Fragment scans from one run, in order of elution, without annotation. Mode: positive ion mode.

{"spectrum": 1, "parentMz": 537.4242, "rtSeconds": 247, "masses": [59.0614, 59.0686, 282.0515, 337.2057, 477.2540, 477.3263, 537.4174], "heights": [16, 4, 2, 2, 6, 17, 100]}

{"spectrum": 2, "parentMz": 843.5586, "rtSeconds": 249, "masses": [100.1117, 116.1055, 184.0714, 413.2666, 451.3632, 452.3690, 453.3307, 453.3685, 453.3865, 453.3973, 565.2405, 657.5700, 781.4762, 783.3732, 790.3888, 799.3619, 825.5711, 825.6036, 840.8548, 843.5580], "heights": [2, 2, 5, 2, 2, 14, 6, 3, 3, 1, 2, 1, 3, 2, 1, 2, 2, 1, 3, 100]}

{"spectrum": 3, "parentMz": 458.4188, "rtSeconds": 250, "masses": [88.1129, 155.0315, 173.0447, 283.2502, 338.2294, 357.2807, 397.2910, 398.2987, 423.3824, 441.3420, 458.4201], "heights": [100, 2, 6, 3, 3, 3, 5, 33, 7, 4, 100]}

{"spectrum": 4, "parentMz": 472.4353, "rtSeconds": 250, "masses": [74.0978, 88.1100, 88.1222, 100.1093, 102.1287, 219.1711, 297.1853, 301.1388, 315.1786, 351.2515, 352.2632, 391.3946, 399.2344, 409.3982, 412.2787, 412.3180, 413.2704, 414.2691, 437.4029, 455.3217, 455.3985, 472.4318], "heights": [5, 4, 5, 4, 67, 6, 12, 7, 3, 29, 73, 8, 6, 20, 46, 3, 100, 95, 24, 21, 3, 55]}

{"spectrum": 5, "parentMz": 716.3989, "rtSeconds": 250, "masses": [119.0814, 119.0889, 133.0623, 245.1004, 285.1668, 325.3257, 326.3422, 411.2105, 431.2238, 431.2339, 431.2552, 563.2736, 563.2840, 565.3031, 565.3357, 573.4063, 596.4084, 617.3285, 699.3735, 699.4912, 716.3970], "heights": [3, 11, 5, 4, 3, 4, 4, 5, 7, 7, 4, 4, 5, 28, 3, 3, 6, 17, 77, 6, 100]}

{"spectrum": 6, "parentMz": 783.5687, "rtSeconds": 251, "masses": [184.0681, 184.0870, 351.2552, 393.3004, 413.2679, 663.5490, 663.5687, 663.6002, 723.4147, 723.5703, 750.4471, 766.4352, 783.5631], "heights": [4, 3, 9, 85, 34, 2, 6, 4, 7, 3, 2, 13, 100]}

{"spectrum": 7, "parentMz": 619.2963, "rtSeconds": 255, "masses": [117.0111, 229.1022, 229.1628, 305.0945, 321.2440, 339.2465, 361.1520, 417.2211, 463.1787, 533.2119, 533.2321, 563.2281, 589.2840, 619.2908], "heights": [2, 1, 1, 1, 1, 1, 1, 2, 1, 1, 1, 2, 11, 100]}

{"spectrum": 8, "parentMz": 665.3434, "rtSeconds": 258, "masses": [88.1149, 119.0880, 133.0660, 235.1469, 237.1638, 261.1134, 279.1209, 307.1172, 397.1931, 411.1816, 413.1918, 413.2667, 429.1730, 429.1970, 441.1819, 531.2704, 545.2516, 603.4380, 605.3352, 630.5515, 663.2353, 665.3420], "heights": [4, 13, 9, 5, 18, 2, 8, 5, 2, 5, 2, 4, 3, 2, 5, 10, 2, 7, 1, 3, 2, 100]}

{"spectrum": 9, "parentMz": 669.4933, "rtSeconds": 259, "masses": [59.0628, 146.9837, 279.0851, 413.2654, 419.2372, 446.4395, 486.4242, 610.4195, 652.5128, 669.4881], "heights": [1, 1, 1, 2, 1, 1, 14, 21, 1, 100]}

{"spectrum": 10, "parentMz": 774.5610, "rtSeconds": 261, "masses": [184.0728, 756.5492, 774.5599], "heights": [21, 84, 100]}

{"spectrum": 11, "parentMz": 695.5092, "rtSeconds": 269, "masses": [472.4520, 512.4435, 580.5352, 635.2755, 636.4315, 695.5061], "heights": [1, 16, 6, 1, 22, 100]}

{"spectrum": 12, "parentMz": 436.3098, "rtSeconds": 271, "masses": [71.0873, 88.1134, 113.1326, 149.0232, 167.0347, 261.1480, 275.1631, 279.1588, 293.1738, 353.2135, 376.2877, 391.2838, 418.3950, 419.1640, 419.3157], "heights": [5, 4, 5, 87, 16, 6, 2, 14, 3, 3, 18, 100, 3, 58, 24]}

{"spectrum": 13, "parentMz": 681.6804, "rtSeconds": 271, "masses": [321.0249, 344.3505, 594.4830, 621.3076, 621.4128, 622.3135, 664.4692, 681.6826], "heights": [4, 24, 5, 100, 12, 7, 10, 3]}

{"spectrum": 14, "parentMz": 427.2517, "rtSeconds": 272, "masses": [88.1122, 102.1305, 164.9851, 179.0010, 180.9758, 192.9801, 194.9973, 219.0269, 219.0415, 247.0649, 261.0782, 262.9828, 263.0640, 329.1424, 409.3979, 410.4081, 427.2502], "heights": [4, 1, 10, 18, 1, 1, 2, 1, 1, 9, 4, 1, 2, 2, 1, 3, 100]}

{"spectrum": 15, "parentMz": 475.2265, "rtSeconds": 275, "masses": [147.0207, 148.0237, 148.1213, 149.0243, 165.0310, 306.0370, 307.0391, 335.1777, 361.0976, 362.1003, 363.1008, 417.1574, 418.1638, 419.1650, 475.2267], "heights": [7, 3, 2, 3, 2, 2, 3, 4, 3, 5, 8, 7, 25, 100, 71]}

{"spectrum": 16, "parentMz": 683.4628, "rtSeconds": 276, "masses": [336.1803, 337.1855, 455.1269, 500.4435, 510.1851, 511.1935, 566.2458, 567.2543, 621.3183, 622.3150, 623.3146, 624.4386], "heights": [2, 2, 3, 14, 11, 16, 7, 16, 4, 16, 100, 22]}

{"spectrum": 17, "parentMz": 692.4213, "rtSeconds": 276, "masses": [88.1128, 184.0696, 184.0782, 605.3200, 629.4387, 692.4213], "heights": [7, 3, 3, 9, 5, 100]}

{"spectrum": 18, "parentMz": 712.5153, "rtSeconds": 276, "masses": [88.1142, 89.1143, 90.1173, 184.0724, 335.1821, 509.1787, 609.3010, 609.3409, 621.3036, 621.3463, 622.3168, 643.2643, 643.2936, 644.2867, 694.3433, 694.3665, 710.1658, 710.1997, 712.5135], "heights": [22, 3, 2, 5, 2, 6, 2, 2, 22, 6, 2, 2, 5, 2, 5, 27, 2, 3, 100]}

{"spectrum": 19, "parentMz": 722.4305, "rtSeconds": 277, "masses": [60.0825, 102.1289, 509.1866, 565.2467, 621.3102, 720.1203, 722.4283], "heights": [1, 42, 1, 1, 20, 1, 100]}

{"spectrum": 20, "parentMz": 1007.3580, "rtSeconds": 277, "masses": [479.0769, 479.0876, 621.3184, 643.2809, 895.1964, 895.2316, 947.2543, 951.2543, 951.2766, 951.3076, 1007.3576], "heights": [3, 3, 6, 5, 1, 34, 3, 2, 10, 8, 100]}

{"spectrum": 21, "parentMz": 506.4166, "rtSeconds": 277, "masses": [88.1137, 116.1430, 149.0194, 184.0765, 265.0605, 321.1242, 377.0915, 377.1714, 377.1919, 433.1566, 433.2507, 471.2128, 471.2343, 489.1987, 489.2267, 489.3114, 506.4166], "heights": [92, 6, 2, 2, 6, 6, 15, 3, 11, 10, 9, 3, 3, 2, 2, 32, 100]}

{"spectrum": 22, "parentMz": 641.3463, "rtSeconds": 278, "masses": [455.1288, 456.1301, 510.1881, 511.1916, 512.1936, 567.2520, 568.2560, 623.3138, 624.3173, 641.3442], "heights": [3, 3, 2, 11, 16, 5, 16, 5, 100, 20]}

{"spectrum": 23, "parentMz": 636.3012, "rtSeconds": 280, "masses": [219.1693, 271.2055, 509.1919, 565.2116, 619.2924, 621.2971, 621.3207, 636.3086], "heights": [17, 6, 76, 62, 47, 100, 41, 80]}

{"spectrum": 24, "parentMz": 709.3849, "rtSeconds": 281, "masses": [88.1136, 89.1166, 621.3093, 707.1554], "heights": [100, 25, 4, 6]}

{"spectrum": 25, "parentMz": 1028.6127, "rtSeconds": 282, "masses": [391.2841, 509.1855, 565.2468, 621.3101, 638.3358, 1028.6106], "heights": [2, 5, 8, 100, 38, 16]}

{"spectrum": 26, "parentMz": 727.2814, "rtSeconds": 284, "masses": [184.0734, 185.0778, 643.2907, 644.2952, 645.2992, 670.2059, 683.2844, 685.2323, 686.2349], "heights": [15, 3, 3, 3, 33, 3, 83, 6, 100]}

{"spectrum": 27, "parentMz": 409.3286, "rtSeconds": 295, "masses": [71.0875, 113.1330, 149.0234, 150.0269, 151.0746, 165.0949, 167.0340, 168.0403, 177.0904, 191.1059, 205.1204, 243.1783, 261.1472, 262.1551, 279.1619, 280.1631, 350.3407, 373.3073, 391.2833, 391.3167, 392.2893, 409.3312], "heights": [5, 4, 100, 47, 3, 4, 13, 8, 5, 4, 3, 3, 3, 4, 7, 9, 5, 3, 4, 4, 95, 32]}

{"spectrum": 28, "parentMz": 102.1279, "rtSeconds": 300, "masses": [57.0768, 58.0685, 60.0480, 60.0845, 74.0983, 102.1298], "heights": [1, 2, 47, 35, 1, 100]}

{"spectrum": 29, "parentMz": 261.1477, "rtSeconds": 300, "masses": [98.9762, 99.9779, 140.0001, 140.9937, 141.0030, 158.9904, 159.0330, 160.0063, 160.0361, 178.0477, 201.0651, 201.0841, 208.1732, 219.1293, 243.1663], "heights": [100, 37, 35, 11, 41, 12, 54, 12, 20, 8, 4, 31, 30, 14, 20]}

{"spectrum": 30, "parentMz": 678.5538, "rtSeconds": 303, "masses": [125.0001, 184.0732, 185.0760, 186.0776, 187.0804, 660.5432, 675.5385, 678.5475], "heights": [1, 27, 11, 9, 1, 1, 1, 100]}

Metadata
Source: Homo sapiens
Treatment: peak exercise
Clinical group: healthy control
Material: plasma
Method: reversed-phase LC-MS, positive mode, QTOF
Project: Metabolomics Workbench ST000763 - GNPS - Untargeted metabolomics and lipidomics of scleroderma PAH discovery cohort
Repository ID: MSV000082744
